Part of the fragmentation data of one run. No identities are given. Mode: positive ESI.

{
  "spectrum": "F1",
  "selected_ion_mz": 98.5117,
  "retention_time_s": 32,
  "Mz": [77.9989, 86.0052, 87.0038, 88.0241, 95.0134, 96.0083, 97.0103],
  "relInt": [10, 4, 84, 17, 5, 100, 4]
}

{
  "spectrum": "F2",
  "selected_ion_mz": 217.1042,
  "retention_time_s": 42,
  "Mz": [132.9527, 140.9625, 170.9758, 187.9236, 201.0877, 209.1161, 217.1061],
  "relInt": [4, 6, 6, 5, 4, 4, 100]
}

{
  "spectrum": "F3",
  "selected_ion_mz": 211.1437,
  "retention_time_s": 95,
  "Mz": [86.0971, 97.0757, 98.0374, 98.0588, 115.0933, 125.9837, 137.0737, 138.1270, 149.0628, 154.0732, 155.0740, 166.1118, 182.9169, 183.1523, 186.9369, 196.1304, 207.0328, 209.1254, 211.1465],
  "relInt": [3, 4, 5, 12, 5, 4, 3, 12, 2, 16, 9, 2, 6, 2, 5, 3, 6, 3, 100]
}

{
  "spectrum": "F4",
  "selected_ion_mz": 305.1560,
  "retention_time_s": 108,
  "Mz": [83.0835, 116.9859, 142.0446, 183.0303, 214.0363, 215.1101, 216.0195, 237.0146, 238.8426, 240.9405, 265.0190, 288.8918, 305.1555],
  "relInt": [11, 8, 12, 9, 8, 5, 7, 14, 12, 10, 17, 8, 100]
}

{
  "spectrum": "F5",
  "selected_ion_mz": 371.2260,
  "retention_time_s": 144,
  "Mz": [89.0596, 90.0576, 101.0797, 131.9958, 133.0850, 134.0906, 167.0171, 167.0807, 179.9859, 192.0083, 196.9882, 203.0546, 207.9515, 217.8430, 235.0111, 257.0991, 279.0697, 283.1792, 289.1102, 291.9234, 301.1053, 305.0460, 306.0463, 307.0299, 307.7191, 318.1061, 326.0399, 331.2094, 347.1142, 348.1025, 371.2255],
  "relInt": [64, 12, 13, 10, 100, 24, 9, 9, 11, 8, 12, 10, 8, 12, 9, 15, 10, 13, 7, 11, 6, 11, 12, 17, 10, 6, 9, 10, 5, 8, 27]
}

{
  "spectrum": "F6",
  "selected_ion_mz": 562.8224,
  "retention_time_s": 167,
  "Mz": [118.0879, 120.0867, 133.9767, 167.1149, 171.1499, 172.1508, 180.1082, 183.9670, 195.1126, 199.1060, 199.1388, 200.1571, 217.1257, 227.1022, 245.1287, 245.1530, 318.1800, 326.1670, 330.9322, 340.6874, 341.1918, 342.1875, 343.1822, 344.1805, 345.1857, 373.1436, 391.3506, 392.2163, 427.2619, 438.9879, 455.2588, 473.2922, 479.0442, 486.2401, 560.3004, 560.3370],
  "relInt": [36, 16, 15, 15, 98, 17, 13, 15, 17, 41, 20, 23, 17, 34, 20, 15, 45, 16, 16, 19, 18, 32, 16, 100, 24, 13, 16, 13, 14, 17, 24, 14, 13, 16, 29, 14]
}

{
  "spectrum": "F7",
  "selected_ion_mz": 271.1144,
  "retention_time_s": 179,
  "Mz": [140.0002, 143.0801, 155.0824, 175.9768, 189.0075, 205.9954, 209.0307, 210.9423, 211.1416, 225.0813, 229.0229, 229.1289, 247.0074, 247.9706, 248.1358, 249.0832, 271.1157],
  "relInt": [8, 10, 10, 17, 6, 7, 8, 11, 13, 12, 6, 5, 5, 14, 16, 5, 100]
}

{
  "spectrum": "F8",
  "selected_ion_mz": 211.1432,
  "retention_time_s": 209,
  "Mz": [86.0967, 90.9064, 98.0558, 108.9122, 114.0897, 115.0833, 127.0840, 137.0722, 138.1284, 150.0916, 151.0283, 153.0718, 154.0728, 157.1245, 168.0658, 183.1187, 183.1475, 184.1548, 211.1408],
  "relInt": [7, 4, 6, 4, 4, 3, 4, 6, 3, 4, 3, 4, 11, 4, 3, 6, 12, 7, 100]
}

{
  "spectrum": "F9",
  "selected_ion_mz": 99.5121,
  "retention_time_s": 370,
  "Mz": [88.0036, 97.0083, 98.0118],
  "relInt": [68, 100, 25]
}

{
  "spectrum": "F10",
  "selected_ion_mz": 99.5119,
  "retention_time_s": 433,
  "Mz": [78.9969, 88.0030, 97.0086],
  "relInt": [8, 10, 100]
}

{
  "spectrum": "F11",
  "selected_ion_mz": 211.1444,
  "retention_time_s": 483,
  "Mz": [86.0995, 127.0849, 138.1296, 154.0703, 167.1432, 168.0775, 183.1151, 183.1552, 193.0885, 193.1219],
  "relInt": [49, 23, 30, 19, 24, 19, 24, 100, 9, 25]
}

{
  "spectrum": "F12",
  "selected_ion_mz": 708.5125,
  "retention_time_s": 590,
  "Mz": [83.0865, 117.0636, 147.1213, 211.0929, 251.0458, 269.0580, 307.1087, 327.0780, 328.0801, 363.1773, 383.1401, 384.1414, 439.2010, 440.2032, 441.2127, 495.2647, 495.3935, 496.2675, 497.2713, 500.2111, 551.2674, 551.3261, 552.3314, 607.3888, 608.3526, 608.3953, 608.4505, 609.3975, 663.4540, 664.4093, 664.4579, 665.4579, 705.5818, 706.4794, 706.5994, 708.5124],
  "relInt": [2, 2, 3, 2, 10, 2, 3, 37, 4, 3, 17, 5, 32, 13, 4, 71, 2, 29, 3, 3, 2, 20, 8, 19, 4, 13, 5, 4, 100, 8, 28, 8, 28, 5, 13, 10]
}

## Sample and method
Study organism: Escherichia coli
Mass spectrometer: maXis 4G
Run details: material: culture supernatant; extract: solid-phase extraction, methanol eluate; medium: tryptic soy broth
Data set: AMG Bloom Attack
Tags: bacteria, cultures, bloom
